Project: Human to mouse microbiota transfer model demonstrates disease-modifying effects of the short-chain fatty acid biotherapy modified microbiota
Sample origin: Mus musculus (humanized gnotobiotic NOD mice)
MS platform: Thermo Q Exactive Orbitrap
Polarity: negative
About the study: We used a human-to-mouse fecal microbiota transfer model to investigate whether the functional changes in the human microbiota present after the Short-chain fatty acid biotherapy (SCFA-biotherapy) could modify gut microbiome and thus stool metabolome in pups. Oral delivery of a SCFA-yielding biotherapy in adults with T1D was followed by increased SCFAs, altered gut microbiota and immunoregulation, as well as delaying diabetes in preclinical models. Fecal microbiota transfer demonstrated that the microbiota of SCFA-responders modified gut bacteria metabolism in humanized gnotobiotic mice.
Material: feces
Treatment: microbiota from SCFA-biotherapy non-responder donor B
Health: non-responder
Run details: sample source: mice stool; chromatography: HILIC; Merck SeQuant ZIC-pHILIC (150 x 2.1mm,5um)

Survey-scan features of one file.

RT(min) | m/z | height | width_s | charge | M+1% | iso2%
20.84 | 245.012 | 6.6e5 | 12 | 1 | 9 | 4
20.86 | 355.210 | 7.5e5 | 12 | 1 | 18 | 3
20.86 | 344.182 | 4.7e5 | 13 | 1 | 16 | -
20.93 | 429.247 | 3.0e5 | 18 | 1 | 21 | -
20.95 | 351.203 | 4.2e5 | 12 | 1 | 16 | -
20.97 | 381.213 | 3.7e5 | 12 | - | - | -
21.03 | 326.172 | 6.4e5 | 21 | 1 | 14 | -
21.03 | 467.223 | 3.7e5 | 13 | 1 | 22 | -
21.06 | 398.193 | 4.7e5 | 14 | - | - | -
21.08 | 427.230 | 4.3e5 | 22 | 1 | 22 | -
21.09 | 327.203 | 9.9e5 | 12 | 1 | 19 | -
21.14 | 416.203 | 5.0e5 | 12 | 1 | 24 | 8
21.14 | 229.119 | 2.9e5 | 20 | 1 | 13 | -
21.20 | 360.177 | 3.9e5 | 12 | 1 | 18 | -
21.23 | 96.960 | 1.2e6 | 18 | - | - | -
21.29 | 161.093 | 7.6e5 | 14 | - | - | -
21.31 | 330.167 | 3.3e5 | 12 | 1 | 16 | -
21.34 | 342.167 | 2.1e6 | 13 | 1 | 17 | 3
21.34 | 237.124 | 4.3e5 | 23 | - | - | -
21.40 | 435.209 | 3.2e5 | 20 | - | - | -
21.42 | 96.970 | 5.0e5 | 22 | - | - | -
21.44 | 131.082 | 5.4e5 | 13 | 1 | 5 | -
21.45 | 244.166 | 3.0e5 | 13 | 1 | 10 | -
21.47 | 287.136 | 4.1e5 | 17 | 1 | 15 | 10
21.48 | 227.115 | 5.4e5 | 18 | - | - | -
21.55 | 339.129 | 6.4e5 | 16 | 1 | 13 | 7
21.55 | 355.093 | 2.6e5 | 16 | 1 | 22 | -
21.61 | 369.127 | 3.3e5 | 17 | 1 | 18 | 9
21.66 | 134.895 | 3.0e5 | 46 | - | - | -
21.80 | 116.928 | 9.3e5 | 43 | - | - | -
21.86 | 194.906 | 3.4e5 | 38 | - | - | -
22.07 | 183.125 | 3.9e5 | 26 | - | - | -
22.18 | 96.970 | 6.9e5 | 82 | - | - | -
22.18 | 172.958 | 4.7e5 | 298 | - | - | -
22.18 | 185.091 | 2.8e5 | 14 | 1 | 9 | -
22.19 | 96.960 | 7.3e5 | 26 | - | - | -
22.23 | 219.066 | 5.2e5 | 15 | 1 | 7 | -
22.26 | 96.960 | 7.0e5 | 25 | - | - | -
22.69 | 330.980 | 3.6e5 | 13 | 1 | 14 | 10
22.74 | 270.959 | 3.8e5 | 13 | 1 | 9 | 9
23.34 | 96.970 | 5.8e5 | 33 | - | - | -
23.46 | 131.082 | 7.7e5 | 22 | 1 | 4 | -
23.46 | 195.086 | 4.6e5 | 22 | 1 | 6 | -
23.46 | 229.062 | 3.4e5 | 22 | - | - | -
23.49 | 183.112 | 4.2e5 | 21 | - | - | -
25.86 | 148.962 | 3.5e5 | 359 | - | - | -
25.94 | 190.919 | 3.6e5 | 291 | - | - | -
26.14 | 164.939 | 3.6e5 | 286 | - | - | -
26.36 | 256.890 | 4.2e5 | 285 | - | - | -
26.56 | 156.943 | 1.7e6 | 459 | - | - | -
26.80 | 134.961 | 5.1e5 | 425 | - | - | -
26.83 | 140.965 | 2.7e5 | 494 | - | - | -
26.86 | 262.907 | 2.6e5 | 215 | - | - | -
26.96 | 222.915 | 6.7e5 | 291 | - | - | -
27.00 | 328.879 | 2.7e5 | 203 | - | - | -
27.07 | 146.966 | 1.4e6 | 7 | - | - | -
27.07 | 100.004 | 2.8e5 | 4 | - | - | -
27.08 | 167.931 | 8.1e5 | 7 | - | - | -
27.11 | 98.967 | 7.8e5 | 9 | - | - | -
27.11 | 236.105 | 6.4e5 | 10 | 1 | 17 | 8
27.13 | 293.176 | 2.4e6 | 11 | 1 | 19 | 2
27.13 | 96.970 | 1.9e6 | 11 | - | - | -
27.13 | 98.025 | 7.3e5 | 14 | - | - | -
27.13 | 111.020 | 5.0e5 | 14 | - | - | -
27.13 | 96.009 | 3.1e5 | 21 | - | - | -
27.13 | 114.019 | 3.0e5 | 20 | - | - | -
27.13 | 141.030 | 2.6e5 | 18 | - | - | -
27.15 | 235.953 | 2.0e6 | 9 | - | - | -
27.15 | 208.934 | 1.4e6 | 7 | - | - | -
27.15 | 313.931 | 6.5e5 | 8 | 1 | 20 | 11
27.15 | 99.020 | 5.7e5 | 13 | - | - | -
27.15 | 210.931 | 5.4e5 | 7 | - | - | -
27.15 | 232.924 | 4.5e5 | 7 | - | - | -
27.15 | 166.984 | 4.5e5 | 11 | - | - | -
27.15 | 286.912 | 4.1e5 | 6 | - | - | -
27.15 | 137.035 | 3.9e5 | 16 | 1 | 9 | -
27.16 | 172.958 | 1.7e6 | 9 | - | - | -
27.16 | 258.916 | 1.1e6 | 6 | 1 | 9 | 9
27.16 | 334.896 | 1.1e6 | 6 | 1 | 19 | 54
27.16 | 121.029 | 4.2e5 | 25 | - | - | -
27.16 | 257.919 | 3.6e5 | 5 | - | - | -
27.18 | 95.980 | 1.6e6 | 10 | - | - | -
27.18 | 96.977 | 1.2e6 | 9 | - | - | -
27.18 | 154.947 | 6.8e5 | 7 | - | - | -
27.18 | 252.884 | 6.6e5 | 6 | - | - | -
27.18 | 254.882 | 6.6e5 | 6 | - | - | -
27.18 | 134.973 | 3.7e5 | 7 | - | - | -
27.18 | 96.985 | 2.7e5 | 8 | - | - | -
27.19 | 92.025 | 4.9e5 | 7 | - | - | -
27.19 | 113.072 | 3.7e5 | 8 | - | - | -
27.21 | 113.035 | 6.9e5 | 13 | - | - | -
27.21 | 107.025 | 6.4e5 | 11 | - | - | -
27.21 | 125.035 | 6.2e5 | 14 | - | - | -
27.21 | 108.020 | 5.7e5 | 12 | - | - | -
27.21 | 97.041 | 5.2e5 | 13 | - | - | -
27.21 | 140.046 | 4.8e5 | 9 | - | - | -
27.21 | 276.931 | 4.0e5 | 8 | - | - | -
27.21 | 127.051 | 3.7e5 | 15 | - | - | -
27.21 | 102.056 | 3.0e5 | 12 | - | - | -
27.21 | 138.031 | 2.8e5 | 17 | - | - | -
27.21 | 164.046 | 2.7e5 | 11 | - | - | -
27.22 | 109.041 | 1.5e6 | 14 | 1 | 6 | 3
27.22 | 136.051 | 9.4e5 | 15 | 1 | 6 | 12
27.22 | 122.036 | 9.0e5 | 11 | - | - | -
27.22 | 134.036 | 4.8e5 | 15 | - | - | -
27.22 | 91.030 | 4.4e5 | 10 | - | - | -
27.22 | 95.025 | 4.2e5 | 14 | - | - | -
27.22 | 152.046 | 3.5e5 | 12 | - | - | -
27.22 | 111.056 | 3.3e5 | 11 | - | - | -
27.22 | 123.056 | 2.7e5 | 17 | - | - | -
27.22 | 115.051 | 2.6e5 | 15 | - | - | -
27.24 | 148.051 | 5.8e5 | 12 | - | - | -
27.24 | 110.036 | 4.1e5 | 15 | - | - | -
27.24 | 121.041 | 3.9e5 | 15 | - | - | -
27.24 | 124.051 | 3.5e5 | 10 | - | - | -
27.24 | 150.067 | 3.3e5 | 10 | - | - | -
27.24 | 198.954 | 3.1e5 | 17 | - | - | -
27.24 | 175.062 | 2.7e5 | 10 | - | - | -
27.27 | 199.170 | 1.8e6 | 23 | 1 | 13 | -
27.33 | 568.958 | 3.2e5 | 14 | 1 | 24 | -
27.33 | 243.997 | 3.0e5 | 10 | 2 | 30 | -
27.35 | 94.993 | 4.7e5 | 27 | - | - | -
27.36 | 204.333 | 9.3e5 | 20 | 3 | 34 | -
27.36 | 162.329 | 8.2e5 | 12 | 3 | 23 | -
27.36 | 96.960 | 4.0e5 | 29 | - | - | -
27.36 | 116.928 | 2.6e5 | 22 | - | - | -
27.38 | 167.035 | 3.5e5 | 16 | - | - | -
27.38 | 307.004 | 3.2e5 | 22 | 2 | 45 | -
27.39 | 533.252 | 4.3e5 | 25 | - | - | -
27.39 | 188.981 | 3.8e5 | 7 | - | - | -
27.39 | 115.076 | 3.4e5 | 27 | - | - | -
27.41 | 163.062 | 3.9e5 | 8 | - | - | -
27.41 | 531.254 | 3.8e5 | 27 | 1 | 33 | -
27.42 | 107.036 | 5.6e5 | 7 | - | - | -
27.42 | 132.057 | 4.4e5 | 16 | - | - | -
27.42 | 145.052 | 3.9e5 | 6 | - | - | -
27.42 | 120.057 | 3.8e5 | 5 | - | - | -
27.42 | 131.036 | 3.2e5 | 17 | - | - | -
27.44 | 274.181 | 2.8e5 | 12 | - | - | -
27.45 | 235.170 | 1.1e6 | 18 | 1 | 19 | -
27.45 | 220.147 | 6.3e5 | 23 | - | - | -
27.45 | 103.040 | 3.9e5 | 31 | - | - | -
27.47 | 221.154 | 2.3e6 | 20 | 1 | 17 | -
27.47 | 235.121 | 2.1e6 | 21 | 1 | 18 | -
27.47 | 292.192 | 1.2e6 | 18 | - | - | -
27.47 | 381.203 | 5.7e5 | 19 | 1 | 35 | -
27.47 | 495.322 | 4.8e5 | 21 | - | - | -
27.47 | 138.019 | 2.9e5 | 46 | - | - | -
27.48 | 237.124 | 7.4e5 | 29 | 1 | 20 | -
27.48 | 288.156 | 4.4e5 | 21 | - | - | -
27.48 | 276.197 | 4.3e5 | 21 | 1 | 30 | -
27.48 | 246.150 | 3.5e5 | 18 | 1 | 19 | -
27.48 | 269.248 | 3.2e5 | 17 | - | - | -
27.48 | 512.344 | 2.8e5 | 16 | - | - | -
27.50 | 490.306 | 3.4e5 | 23 | - | - | -
27.50 | 309.173 | 2.6e5 | 22 | - | - | -
27.52 | 233.154 | 4.3e5 | 23 | - | - | -
27.52 | 507.026 | 2.6e5 | 18 | - | - | -
27.53 | 473.310 | 7.1e5 | 26 | - | - | -
27.53 | 224.340 | 3.8e5 | 19 | - | - | -
27.53 | 713.473 | 3.7e5 | 26 | 1 | 52 | -
27.53 | 91.022 | 2.9e5 | 24 | - | - | -
27.55 | 253.010 | 1.7e6 | 19 | 2 | 28 | -
27.55 | 205.159 | 1.2e6 | 20 | - | - | -
27.55 | 261.137 | 3.3e5 | 20 | - | - | -
27.55 | 213.976 | 3.2e5 | 19 | - | - | -
27.56 | 761.476 | 4.3e5 | 23 | 1 | 64 | -
27.58 | 265.147 | 7.2e5 | 24 | - | - | -
27.58 | 250.145 | 4.9e5 | 24 | - | - | -
27.59 | 699.477 | 3.3e5 | 22 | 1 | 42 | -
27.70 | 103.040 | 3.1e5 | 58 | - | - | -
27.73 | 107.036 | 3.5e5 | 4 | - | - | -
28.32 | 106.041 | 1.1e6 | 9 | - | - | -
28.33 | 535.288 | 1.4e6 | 62 | - | - | -
28.36 | 537.287 | 5.3e5 | 57 | 1 | 28 | -
28.38 | 536.291 | 4.3e5 | 55 | - | - | -
28.58 | 204.333 | 4.8e5 | 18 | - | - | -
28.63 | 145.052 | 2.6e5 | 7 | - | - | -
28.64 | 150.002 | 1.1e6 | 21 | - | - | -
28.67 | 106.041 | 2.4e6 | 6 | 1 | 5 | -
28.67 | 109.040 | 4.7e5 | 7 | - | - | -
28.67 | 107.036 | 3.6e5 | 4 | - | - | -
28.67 | 132.057 | 3.0e5 | 7 | - | - | -
28.81 | 106.041 | 1.6e6 | 10 | - | - | -
28.96 | 167.931 | 3.1e5 | 64 | - | - | -
29.12 | 146.966 | 1.5e6 | 90 | - | - | -
29.42 | 106.041 | 2.7e6 | 4 | 1 | 5 | -
29.42 | 107.036 | 5.2e5 | 4 | - | - | -
29.42 | 109.041 | 5.1e5 | 4 | - | - | -
29.42 | 145.052 | 2.8e5 | 4 | - | - | -
29.42 | 132.057 | 2.7e5 | 4 | - | - | -
29.88 | 109.041 | 5.4e5 | 4 | - | - | -
29.88 | 107.036 | 4.3e5 | 4 | - | - | -
29.88 | 132.057 | 3.1e5 | 10 | - | - | -
29.88 | 136.051 | 2.7e5 | 4 | - | - | -
29.88 | 145.052 | 2.6e5 | 4 | - | - | -
30.34 | 107.036 | 3.2e5 | 6 | - | - | -
30.99 | 106.041 | 1.8e6 | 12 | 1 | 6 | -
30.99 | 107.036 | 3.3e5 | 9 | - | - | -
